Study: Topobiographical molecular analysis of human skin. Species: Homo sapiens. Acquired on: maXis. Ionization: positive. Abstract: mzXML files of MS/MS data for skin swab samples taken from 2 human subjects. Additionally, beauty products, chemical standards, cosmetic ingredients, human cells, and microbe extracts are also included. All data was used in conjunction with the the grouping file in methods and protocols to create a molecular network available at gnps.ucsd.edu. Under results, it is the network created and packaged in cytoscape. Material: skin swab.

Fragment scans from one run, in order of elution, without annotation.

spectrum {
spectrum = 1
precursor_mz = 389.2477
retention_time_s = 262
#MZ	Int.
121.0396	7
126.0496	4
130.0563	5
137.0962	4
139.0479	16
155.1408	4
156.0764	4
159.0732	5
189.0688	4
215.0906	4
251.1439	4
253.1865	4
269.2151	5
283.1572	4
313.2150	4
346.2670	4
351.9878	4
372.1419	4
375.3590	4
387.2196	6
387.2538	6
389.2424	100
}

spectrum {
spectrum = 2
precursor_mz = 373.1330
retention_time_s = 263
#MZ	Int.
125.0204	66
153.0181	45
266.0599	53
267.0676	45
268.0752	66
283.0753	52
285.0370	63
295.0616	69
298.0888	45
300.0621	50
311.0916	50
313.0720	90
314.0784	55
315.0835	82
321.1640	50
325.0689	48
327.0500	100
339.0851	48
341.0628	53
343.0766	87
352.1817	47
371.2219	45
}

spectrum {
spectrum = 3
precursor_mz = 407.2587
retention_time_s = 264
#MZ	Int.
91.0542	2
93.0436	2
110.0709	1
121.0389	10
123.0476	1
139.0495	14
149.1355	1
165.0611	1
165.1275	1
169.0647	1
197.1299	1
203.1148	1
221.1213	1
231.0968	1
337.2586	1
363.2625	1
365.2132	1
387.2211	1
387.8213	1
389.2456	3
405.2514	3
407.2535	100
}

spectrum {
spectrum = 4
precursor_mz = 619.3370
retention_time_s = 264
#MZ	Int.
133.0856	9
171.0533	5
188.0969	6
199.1281	6
203.0513	10
210.1162	6
221.1380	5
232.1408	6
256.2354	8
265.1628	9
275.1190	6
276.1653	6
293.1720	5
303.1690	6
317.9513	9
318.1498	6
335.0425	6
376.1800	7
457.2747	20
549.3467	6
617.3334	7
619.3312	100
}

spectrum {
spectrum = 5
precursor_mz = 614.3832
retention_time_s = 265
#MZ	Int.
95.0604	6
127.0417	5
133.0869	9
149.1323	7
163.0606	17
163.1511	5
177.1125	7
188.1105	5
199.1289	9
219.2127	11
237.2227	10
243.1522	5
245.1341	6
255.2326	100
256.2336	32
273.2441	32
278.1712	5
299.2163	6
304.2272	5
325.1103	13
327.2101	9
435.2949	10
}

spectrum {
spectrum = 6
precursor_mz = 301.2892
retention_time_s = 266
#MZ	Int.
105.0322	5
109.0970	7
121.0971	6
122.0617	6
182.1166	9
184.1829	6
195.1227	5
200.2030	5
203.1887	5
226.2150	50
227.2174	11
234.2286	9
236.2352	8
237.2345	6
249.2159	5
258.9706	5
266.2479	100
267.2504	20
284.2581	18
285.2690	6
299.0548	5
299.1933	8
}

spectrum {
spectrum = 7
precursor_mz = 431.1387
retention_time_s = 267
#MZ	Int.
107.0611	5
139.0469	6
235.1647	5
287.0518	9
288.0566	4
312.0656	4
315.0538	6
329.0637	4
330.0720	4
339.0461	4
340.0567	6
343.0500	4
357.0612	4
358.0670	9
367.0448	5
385.0587	4
401.0877	5
411.2153	4
429.2426	5
429.2697	4
429.3027	4
431.1341	100
}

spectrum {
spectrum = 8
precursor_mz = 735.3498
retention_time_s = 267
#MZ	Int.
108.0859	7
143.0181	8
143.0799	7
166.0615	9
169.0984	7
189.0415	7
203.0546	14
221.0771	7
227.1097	7
347.0919	9
375.2166	7
407.2678	7
423.0767	8
457.2735	20
463.1109	7
541.3149	7
550.9977	8
689.3311	12
697.4080	8
717.4037	7
732.3915	8
735.3411	100
}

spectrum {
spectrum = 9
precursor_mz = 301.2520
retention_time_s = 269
#MZ	Int.
95.0876	3
99.0421	3
102.0583	3
119.0861	5
121.1014	3
149.1283	3
167.1521	3
191.0560	3
224.9844	3
225.0142	3
226.2171	100
227.2212	16
228.2237	4
247.0709	3
255.2089	3
255.2436	5
258.2534	5
284.2215	33
285.2212	9
293.7118	4
299.1774	4
301.2491	33
}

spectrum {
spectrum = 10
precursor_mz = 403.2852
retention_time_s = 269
#MZ	Int.
93.0705	5
133.0756	6
151.0744	5
161.0905	5
177.0888	5
177.1100	6
203.1092	5
207.1326	5
221.0563	5
226.2169	100
227.2174	27
229.1456	9
243.1521	5
262.1476	6
270.2416	9
312.2271	5
368.2593	9
385.2495	8
386.2452	5
401.2274	10
401.3034	5
401.3751	5
}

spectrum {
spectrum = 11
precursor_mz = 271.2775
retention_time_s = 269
#MZ	Int.
123.1160	4
127.1076	4
135.1223	4
136.0066	4
151.0769	5
173.0797	4
175.1469	5
195.1087	6
196.2044	4
217.1893	5
225.1007	5
229.1035	4
229.2181	8
230.1519	4
240.2324	100
241.2360	27
251.1691	4
254.2460	13
255.2527	6
269.1793	5
269.2054	4
271.2748	56
}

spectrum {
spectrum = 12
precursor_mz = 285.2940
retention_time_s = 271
#MZ	Int.
91.0533	4
95.0882	3
103.0771	3
109.0994	4
121.1014	3
122.1121	3
145.1012	2
153.0913	2
157.1242	3
164.1556	2
198.1893	2
219.2067	3
223.2045	3
236.1747	2
240.2321	55
241.2347	11
242.2507	2
253.1390	3
269.1792	3
269.2020	2
283.2642	3
285.2897	100
}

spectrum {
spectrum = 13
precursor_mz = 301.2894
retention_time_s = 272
#MZ	Int.
95.0488	2
107.0478	3
109.1037	2
226.2267	4
240.2327	100
241.2359	28
254.2463	11
255.2478	4
266.2516	3
273.1550	2
299.0684	2
299.3050	4
301.2867	24
}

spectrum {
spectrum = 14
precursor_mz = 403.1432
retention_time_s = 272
#MZ	Int.
120.0862	8
144.1019	9
157.1008	10
226.2140	19
256.0690	13
270.2409	18
274.0812	8
287.0556	13
295.0514	10
302.0710	13
311.0514	10
312.0583	17
315.0439	14
315.0882	10
322.2624	8
328.0522	10
353.0715	11
357.0603	11
377.1638	9
385.2643	9
401.2234	16
403.1382	100
}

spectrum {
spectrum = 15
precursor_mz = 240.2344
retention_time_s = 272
#MZ	Int.
95.0856	11
105.0340	13
109.1031	6
111.0786	9
119.0796	7
152.0804	8
157.1282	7
163.0761	7
205.1516	7
208.1209	7
217.1482	7
237.1010	6
238.2202	9
240.2325	100
}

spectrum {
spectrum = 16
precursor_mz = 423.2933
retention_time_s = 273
#MZ	Int.
153.1021	10
166.1178	10
169.0854	10
185.0797	10
221.9588	11
229.1365	15
240.2322	100
241.1195	11
241.2352	28
247.1209	12
277.1540	12
289.0522	12
327.1669	16
365.2873	19
374.2658	10
375.2395	10
377.2140	13
390.2212	11
390.2762	19
401.2276	10
408.0784	11
421.2696	47
}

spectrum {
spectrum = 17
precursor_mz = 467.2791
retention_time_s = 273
#MZ	Int.
121.0389	25
125.0916	7
136.1202	7
149.1379	7
191.1247	10
210.0556	7
221.0740	8
221.1065	8
255.1389	7
295.1992	8
304.8099	8
317.1895	8
351.1863	8
382.2464	7
388.2130	7
402.2757	8
425.1324	10
443.1313	10
450.2802	7
465.2500	8
465.2955	18
467.2759	100
}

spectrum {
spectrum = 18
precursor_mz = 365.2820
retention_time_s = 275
#MZ	Int.
110.0709	9
121.0389	6
133.1044	4
135.1199	3
147.1223	3
151.1110	3
156.0790	6
165.0662	3
170.0822	4
193.0949	3
203.0638	3
217.0983	3
228.1474	3
240.2317	14
241.2335	9
307.2757	6
308.2780	5
337.7334	4
349.2105	4
355.1902	3
363.2594	6
365.2775	100
}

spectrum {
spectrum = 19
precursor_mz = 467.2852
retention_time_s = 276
#MZ	Int.
112.0866	31
113.0590	23
121.0398	100
135.0853	20
181.1491	22
199.0691	22
200.1506	23
204.0850	21
209.1662	21
210.1161	20
215.0759	22
233.2021	20
265.1205	21
273.1077	25
390.2211	25
442.1816	23
447.3346	25
449.2592	44
450.2625	58
464.2824	23
465.2499	34
465.3346	21
}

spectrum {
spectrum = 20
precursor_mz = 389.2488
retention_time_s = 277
#MZ	Int.
92.0548	3
93.0494	3
105.0721	5
121.0406	22
122.0438	3
126.1031	4
133.0985	3
139.0485	15
155.1061	3
165.1020	4
184.1018	3
195.0987	3
236.1350	4
346.7259	3
349.1401	3
369.3702	3
371.2372	5
386.2242	3
386.2646	3
387.1876	3
387.2296	5
389.2436	100
}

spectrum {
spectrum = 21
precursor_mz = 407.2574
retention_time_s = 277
#MZ	Int.
95.0592	6
121.0404	11
121.0598	5
121.1046	7
139.0508	13
156.0757	4
194.0852	4
217.1013	4
219.1479	4
229.1004	5
235.1401	4
245.1371	4
306.2417	5
368.1981	4
371.2794	4
373.2511	5
383.1372	4
387.2066	7
391.1289	4
404.1390	7
405.2594	25
407.2525	100
}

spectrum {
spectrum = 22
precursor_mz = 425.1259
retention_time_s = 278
#MZ	Int.
99.0460	4
105.0688	4
117.0704	5
121.0970	5
125.0938	5
163.1129	4
181.0849	5
194.1656	5
213.0863	4
277.2136	4
315.2238	5
367.1537	5
387.1286	4
395.0795	9
405.2341	5
405.7603	4
410.0980	16
411.1036	7
422.2650	11
423.2464	14
423.2833	9
425.1205	100
}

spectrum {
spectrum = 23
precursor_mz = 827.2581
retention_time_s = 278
#MZ	Int.
127.0423	6
135.0345	5
236.1717	7
243.0507	10
251.1848	6
318.8807	6
347.1814	7
364.9892	5
380.0458	7
395.0750	29
396.0660	9
410.1013	13
423.1474	7
423.2742	6
425.1203	100
426.0068	5
426.1265	35
427.9747	5
428.1433	7
477.3102	5
592.6904	6
823.4424	6
}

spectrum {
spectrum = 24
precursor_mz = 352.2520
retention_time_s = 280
#MZ	Int.
105.0703	13
107.0883	8
121.0424	15
133.1055	9
139.0516	8
147.0934	8
147.1158	13
151.0451	8
208.0980	8
211.1146	9
266.1794	8
278.1797	8
279.2400	8
288.2349	8
297.1805	8
303.1947	8
318.2066	8
333.2151	13
334.2377	100
335.2425	74
336.2498	12
352.2491	47
}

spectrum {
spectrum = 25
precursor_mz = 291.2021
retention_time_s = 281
#MZ	Int.
109.1023	7
121.1008	11
125.1277	7
129.0720	7
137.0973	6
143.0799	6
151.1075	11
153.0997	6
155.1037	7
175.1207	8
176.1192	7
185.1366	6
193.0840	7
207.1355	7
211.1291	7
225.2141	7
233.1505	6
234.0410	6
273.1894	100
274.1916	16
287.0481	6
289.2910	75
}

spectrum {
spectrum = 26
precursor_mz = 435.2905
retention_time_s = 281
#MZ	Int.
121.0385	13
124.0443	8
125.0605	8
139.0485	9
143.1085	12
151.0061	8
161.0981	8
174.0961	8
189.1127	10
217.0837	15
219.1098	9
230.0856	11
245.1390	11
249.1441	9
258.8906	9
374.1122	8
417.2871	9
420.2571	8
423.1763	9
433.1854	9
433.2532	13
435.2845	100
}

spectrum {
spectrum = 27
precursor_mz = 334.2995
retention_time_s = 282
#MZ	Int.
97.0675	8
109.0969	7
116.0637	7
146.0607	8
149.0589	23
150.0613	8
159.1166	7
208.1295	7
214.1178	7
241.1010	7
243.0901	7
251.2415	7
259.1688	7
261.2277	8
275.1156	9
282.2646	7
298.2737	20
299.2834	13
303.1357	7
316.2842	100
316.3473	7
317.2841	10
}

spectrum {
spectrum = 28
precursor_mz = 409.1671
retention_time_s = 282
#MZ	Int.
95.0817	13
109.0761	7
113.0337	8
122.0594	7
127.1165	7
133.1100	11
149.0942	8
159.1132	8
177.1099	7
191.1082	7
195.0948	8
201.1053	8
227.0257	8
237.1658	8
276.0992	7
311.2231	8
313.1939	7
368.1829	7
381.1473	7
406.2305	10
407.2697	7
409.1617	100
}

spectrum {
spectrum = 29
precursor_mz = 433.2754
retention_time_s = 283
#MZ	Int.
121.0378	14
122.0417	8
137.0964	6
139.0518	5
141.1387	5
150.0643	5
162.0456	5
196.1346	6
219.1037	6
229.1244	5
243.1055	6
277.1881	5
289.1433	5
304.2339	5
331.6520	5
338.0257	5
395.2326	6
415.2592	28
416.2668	7
417.2298	5
431.2783	11
433.2691	100
}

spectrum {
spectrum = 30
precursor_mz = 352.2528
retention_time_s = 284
#MZ	Int.
91.0522	6
102.9277	7
116.9607	6
120.0425	7
125.1004	7
135.1176	7
142.0475	6
156.0648	13
164.1082	7
176.1059	6
182.0734	8
206.1950	8
214.1090	8
231.1028	7
289.1995	8
294.2366	7
297.1836	7
309.1446	9
334.2384	100
335.2425	32
336.2541	8
350.1809	7
}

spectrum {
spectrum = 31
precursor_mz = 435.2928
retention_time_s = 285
#MZ	Int.
93.0455	19
95.0629	13
95.0797	14
111.0806	22
121.0408	61
121.0685	12
125.0937	16
133.0984	11
139.0495	100
141.1269	12
142.0874	12
158.1065	12
201.1644	15
217.0800	14
241.0361	12
261.1087	15
263.1494	12
279.1566	12
392.3013	12
417.2776	23
433.2216	12
433.2705	40
}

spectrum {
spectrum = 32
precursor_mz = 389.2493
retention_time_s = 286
#MZ	Int.
99.0499	6
109.1010	6
121.0402	12
121.0641	5
123.1137	5
127.0761	5
154.0495	5
154.0974	5
159.0830	6
169.0879	6
237.1288	5
247.1238	5
283.2607	5
308.1423	5
319.2214	5
324.2245	6
329.1800	5
371.2335	34
372.2347	20
387.2418	9
387.2770	5
389.2442	100
}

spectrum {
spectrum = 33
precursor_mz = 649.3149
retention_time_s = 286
#MZ	Int.
111.0428	27
137.0611	11
147.0836	13
155.0710	100
156.0751	16
173.0820	38
217.1086	36
232.1315	11
261.1325	11
300.1935	13
331.1850	11
337.1065	17
349.0061	13
353.1934	12
390.1997	13
429.8726	11
439.0889	11
544.2462	12
605.2767	18
606.2722	17
639.2819	12
647.3732	13
}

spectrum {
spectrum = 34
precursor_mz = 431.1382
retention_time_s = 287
#MZ	Int.
121.0413	13
152.0312	9
165.0559	13
207.1781	7
237.1178	12
241.1626	8
258.0495	8
287.0558	16
288.0676	10
310.0595	11
314.0739	8
317.0653	12
329.0701	18
330.0640	10
345.0625	13
357.0605	8
360.0942	8
376.6540	9
385.0512	8
403.0965	16
429.2507	8
431.1339	100
}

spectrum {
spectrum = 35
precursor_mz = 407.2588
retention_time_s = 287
#MZ	Int.
93.0459	7
98.0591	2
105.0707	2
107.0877	2
111.0468	2
121.0371	15
123.1225	2
125.0959	2
127.0783	2
130.0857	2
147.0426	2
164.0689	2
186.0708	2
233.1837	2
252.2034	2
357.2289	2
374.6772	2
389.2426	22
390.2465	9
405.1395	2
405.2625	7
407.2530	100
}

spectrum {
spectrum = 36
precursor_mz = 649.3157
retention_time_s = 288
#MZ	Int.
101.0624	22
125.0559	21
127.0769	21
129.0650	20
137.0751	21
155.0707	100
156.0738	32
173.0812	37
173.1109	20
187.0810	21
217.1065	27
221.1359	22
274.8220	23
288.1906	20
311.1562	22
373.7003	24
411.2248	21
455.1280	25
472.2327	21
489.2634	23
605.2632	31
605.2946	50
}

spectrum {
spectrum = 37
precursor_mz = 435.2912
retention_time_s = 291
#MZ	Int.
97.0616	2
97.1008	2
121.0405	16
133.0950	2
139.0509	17
143.0704	2
175.0759	2
191.0725	2
211.1723	3
218.0809	2
227.1336	2
227.1816	2
259.0982	2
264.1084	2
275.1237	3
343.0965	2
392.4041	2
417.2762	3
433.1445	3
433.2664	7
433.4543	2
435.2856	100
}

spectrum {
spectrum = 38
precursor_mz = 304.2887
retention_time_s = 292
#MZ	Int.
106.0514	3
109.0887	3
111.1172	3
123.1159	5
125.1339	3
131.0855	3
131.9291	3
167.1059	3
175.1443	3
185.0933	3
196.0262	3
218.0780	3
226.8910	3
251.2343	3
256.2661	10
268.0292	3
268.2638	24
269.2678	5
286.2758	37
287.2798	9
288.2743	3
304.2845	100
}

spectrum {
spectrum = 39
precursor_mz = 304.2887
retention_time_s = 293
#MZ	Int.
93.0744	30
105.0665	26
107.0508	26
118.9950	30
123.1182	32
124.0532	29
133.0619	32
145.0987	27
161.1348	27
168.1402	26
171.0248	26
194.0909	30
205.1915	31
214.0917	31
245.0719	52
256.2625	35
257.2661	27
268.2631	100
269.2707	43
272.1411	29
286.2758	70
289.1878	46
}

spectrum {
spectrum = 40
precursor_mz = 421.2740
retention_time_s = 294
#MZ	Int.
93.0699	7
94.0638	6
97.0675	7
120.8456	7
121.0402	11
131.0855	6
139.0515	16
171.1236	8
188.0860	6
221.0830	6
232.0833	6
246.1406	6
265.1887	6
275.1323	10
295.1960	6
307.1855	6
311.1804	6
379.2131	6
396.7166	8
403.2560	16
419.2422	8
421.2690	100
}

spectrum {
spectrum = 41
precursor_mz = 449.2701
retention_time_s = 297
#MZ	Int.
102.0482	7
115.0528	6
117.0339	6
127.0739	6
127.9990	6
139.0496	9
147.0837	6
157.1032	6
222.1721	7
235.1188	6
253.1960	7
258.0817	7
353.2609	7
365.1563	7
388.8635	6
429.2324	7
431.2460	8
439.2184	7
447.2025	10
447.2454	26
447.3113	10
449.2639	100
}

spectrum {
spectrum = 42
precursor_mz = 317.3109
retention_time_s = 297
#MZ	Int.
95.0837	3
111.1163	3
115.0592	5
134.0199	3
137.0985	3
149.0596	5
169.0492	4
183.2154	4
207.1755	3
245.1434	4
245.1932	4
245.2274	3
254.2476	100
255.2508	26
270.2469	3
277.2037	4
280.2574	4
298.2767	26
299.2770	4
315.2450	3
315.2993	75
317.3090	7
}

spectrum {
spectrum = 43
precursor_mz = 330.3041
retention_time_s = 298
#MZ	Int.
95.0565	7
105.0331	11
120.0883	8
133.0985	7
139.0756	14
149.0598	26
174.0776	8
181.1117	8
211.2040	12
228.2298	12
264.2692	20
275.0991	7
275.1552	7
275.2113	7
286.9165	7
287.2684	17
294.2775	100
295.2824	42
299.7185	7
312.2477	7
312.2870	27
321.7272	7
}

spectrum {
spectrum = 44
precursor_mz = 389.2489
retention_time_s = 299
#MZ	Int.
93.0513	5
95.0487	4
118.0793	4
121.0393	16
130.0789	4
137.1380	4
139.0471	8
153.1266	4
175.1100	4
177.1284	4
179.1051	4
217.1549	7
246.1416	4
247.1395	6
251.9541	4
319.2002	4
344.2203	6
356.3015	4
371.2307	29
387.1938	4
387.2447	8
389.2436	100
}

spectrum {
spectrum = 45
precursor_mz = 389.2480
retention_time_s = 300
#MZ	Int.
97.1027	3
107.0857	3
113.0591	3
121.0376	11
121.0642	3
133.1008	3
138.0475	3
139.0506	4
149.1403	4
231.1693	3
253.1832	4
271.1333	4
273.1175	3
276.1354	3
289.1265	3
326.1714	3
345.2621	3
371.2336	21
372.2322	8
387.2081	15
387.2428	11
389.2441	100
}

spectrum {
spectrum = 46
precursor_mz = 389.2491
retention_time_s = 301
#MZ	Int.
104.0706	10
107.0835	4
121.0365	19
131.0490	4
134.0429	4
146.0680	5
160.0977	11
163.1104	4
165.1378	4
226.1010	5
271.1825	5
284.2589	7
309.1888	5
325.1239	5
328.9206	4
344.2647	5
371.2319	25
372.2321	8
374.2697	4
378.2573	4
387.2453	12
389.2441	100
}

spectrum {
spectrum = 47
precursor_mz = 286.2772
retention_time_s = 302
#MZ	Int.
95.0857	5
97.1028	5
109.1027	5
123.1152	6
125.0998	3
135.1166	4
175.1470	4
205.1951	3
207.2126	4
208.1039	3
217.1926	7
235.2031	10
238.2549	17
239.2564	4
250.2507	10
251.1991	5
254.2496	5
268.2630	100
269.2667	20
270.2690	4
271.2259	4
286.2814	4
}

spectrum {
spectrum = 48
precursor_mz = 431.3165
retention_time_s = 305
#MZ	Int.
125.0961	6
132.1013	6
159.1107	6
169.0751	11
174.0331	6
177.1629	7
185.9869	7
187.1437	7
221.0829	6
229.1636	7
243.1769	6
254.2478	100
255.2506	40
264.1504	7
301.0659	6
327.2820	6
371.2073	6
376.2956	7
401.7456	7
423.7980	6
429.2643	39
431.3157	12
}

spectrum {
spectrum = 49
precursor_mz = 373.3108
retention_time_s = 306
#MZ	Int.
156.0783	2
159.9695	2
184.0479	2
194.1656	3
195.1281	2
231.1241	2
254.2478	100
255.1500	2
255.2514	26
256.2537	4
267.0178	3
269.1271	2
283.1740	2
285.1815	2
327.0483	2
327.2981	3
357.2061	3
}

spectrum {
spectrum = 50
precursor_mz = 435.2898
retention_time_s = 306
#MZ	Int.
92.9440	7
93.0416	7
109.1073	7
121.0406	22
149.0214	8
155.1062	9
172.0794	9
191.1082	7
209.0771	8
255.2487	8
256.2529	7
299.1131	8
300.1662	7
381.1630	7
381.2600	8
417.2744	16
418.2766	9
432.2195	10
433.1655	10
433.2173	8
433.2763	12
435.2833	100
}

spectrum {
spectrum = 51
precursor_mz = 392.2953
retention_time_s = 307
#MZ	Int.
102.0603	3
110.0707	18
111.0755	5
123.0454	5
123.0807	3
149.0291	3
156.0761	21
157.0799	5
159.0706	3
167.1084	3
209.1059	4
238.1374	3
255.2501	5
292.1737	4
356.2642	5
357.2270	5
374.2820	8
390.1330	5
390.1700	6
390.2724	4
390.6887	3
392.2905	100
}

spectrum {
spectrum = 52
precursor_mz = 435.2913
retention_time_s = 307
#MZ	Int.
93.0430	5
107.0837	8
120.0884	4
121.0396	28
121.1014	5
125.0983	5
210.0758	5
227.1725	5
249.0813	5
255.2493	10
271.0843	5
275.1321	5
277.1408	5
297.1804	8
399.2584	5
417.2742	23
418.2699	7
419.2608	5
433.2090	8
433.2686	5
433.7440	5
435.2853	100
}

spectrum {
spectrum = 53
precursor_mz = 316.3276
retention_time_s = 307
#MZ	Int.
105.0327	44
106.0350	25
106.0852	26
149.0604	55
163.1510	28
191.1384	29
235.1981	39
243.1428	26
252.2737	29
257.2424	25
265.1627	26
268.2679	40
269.2694	36
270.2725	59
279.1867	29
279.2283	42
282.2766	79
296.2352	28
300.2885	100
301.2942	48
306.2035	26
314.3256	88
}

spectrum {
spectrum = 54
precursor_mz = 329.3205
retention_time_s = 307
#MZ	Int.
104.0787	2
149.0594	3
268.2636	100
269.2659	24
277.2188	4
293.1996	2
329.3162	27
}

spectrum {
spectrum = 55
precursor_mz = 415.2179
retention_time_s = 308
#MZ	Int.
91.0522	7
105.0708	6
111.0493	5
117.0679	4
119.0859	100
120.0885	6
129.0550	8
133.0687	4
134.0383	4
135.0811	20
157.1008	7
191.1439	4
231.1754	4
264.1309	4
268.1462	4
284.2229	4
357.2367	4
369.1602	4
377.7354	5
413.2692	13
413.2993	7
415.2120	11
}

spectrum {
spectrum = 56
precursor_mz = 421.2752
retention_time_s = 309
#MZ	Int.
93.0460	36
93.0710	17
95.0875	18
107.0857	18
121.0376	100
121.0664	18
133.1029	17
137.0636	16
165.0893	18
167.1135	16
191.0724	18
205.1458	18
219.0332	17
219.2156	17
264.1826	18
372.1342	18
383.7523	17
385.2533	36
395.7152	21
403.2545	47
404.2679	23
413.7044	18
}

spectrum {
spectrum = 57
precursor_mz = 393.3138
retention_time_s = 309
#MZ	Int.
93.0437	4
107.0517	5
119.0861	4
126.0538	19
147.1175	4
149.0241	12
164.1430	5
180.1098	5
215.0877	4
239.1704	6
254.0446	4
263.2045	4
268.2653	7
290.2440	18
327.1670	6
335.2981	5
357.2519	4
384.1771	4
390.1978	4
391.3091	4
391.7820	4
393.3086	100
}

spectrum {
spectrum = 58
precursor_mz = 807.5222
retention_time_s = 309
#MZ	Int.
95.0849	3
120.0840	3
122.0155	4
126.0527	6
147.0355	3
182.0896	3
196.0874	3
219.0273	3
227.0737	3
268.2637	10
269.2636	3
290.2444	9
291.2535	4
335.3000	7
336.3052	6
337.3058	4
390.3003	5
393.3080	100
394.3125	24
395.3150	6
437.1916	4
660.7637	3
}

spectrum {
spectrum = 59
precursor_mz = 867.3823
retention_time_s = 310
#MZ	Int.
119.0839	3
125.0605	3
150.0425	3
177.1311	3
206.0895	3
234.1078	3
268.2633	17
269.2672	5
339.7132	3
356.3843	3
371.3212	14
393.3039	4
408.3412	5
437.1898	4
451.3326	5
452.3106	5
453.1663	100
454.1712	18
454.3459	16
455.1661	4
455.3391	4
740.4139	3
}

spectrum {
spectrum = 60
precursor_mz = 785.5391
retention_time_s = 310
#MZ	Int.
268.2633	96
269.2674	17
270.2633	5
371.3272	100
372.3297	24
373.3308	3
393.3103	3
432.2350	2
437.1895	4
}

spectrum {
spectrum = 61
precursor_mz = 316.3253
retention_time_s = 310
#MZ	Int.
99.0836	41
101.0605	33
105.0362	32
115.0848	33
125.0947	29
134.0429	30
136.1202	36
147.1223	39
149.0614	100
150.0668	36
171.1209	38
172.9907	35
187.0050	33
217.1131	30
229.0583	35
276.1930	35
279.2289	88
281.2119	42
291.6812	30
300.2880	36
314.2856	33
314.3250	54
}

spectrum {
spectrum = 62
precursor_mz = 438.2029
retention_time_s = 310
#MZ	Int.
95.0623	8
109.1031	6
121.0392	9
159.0680	6
161.0955	6
241.1196	6
245.2337	7
265.1756	6
266.9300	6
284.0813	6
321.2175	7
331.1969	7
341.6580	7
354.2332	6
361.1630	7
397.1838	6
417.2778	9
418.2804	8
420.2242	6
435.2832	35
436.2859	25
438.1971	100
}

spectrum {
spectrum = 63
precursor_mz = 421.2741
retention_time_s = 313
#MZ	Int.
93.0495	4
121.0389	16
126.1412	4
137.9752	4
192.0962	5
236.1718	5
319.1862	5
319.2111	4
338.1869	4
347.1779	5
357.2068	5
363.1573	6
365.1413	6
385.1949	5
387.2219	4
401.2265	5
403.2612	16
403.7766	5
404.2620	11
405.2748	5
415.2467	6
421.2697	100
}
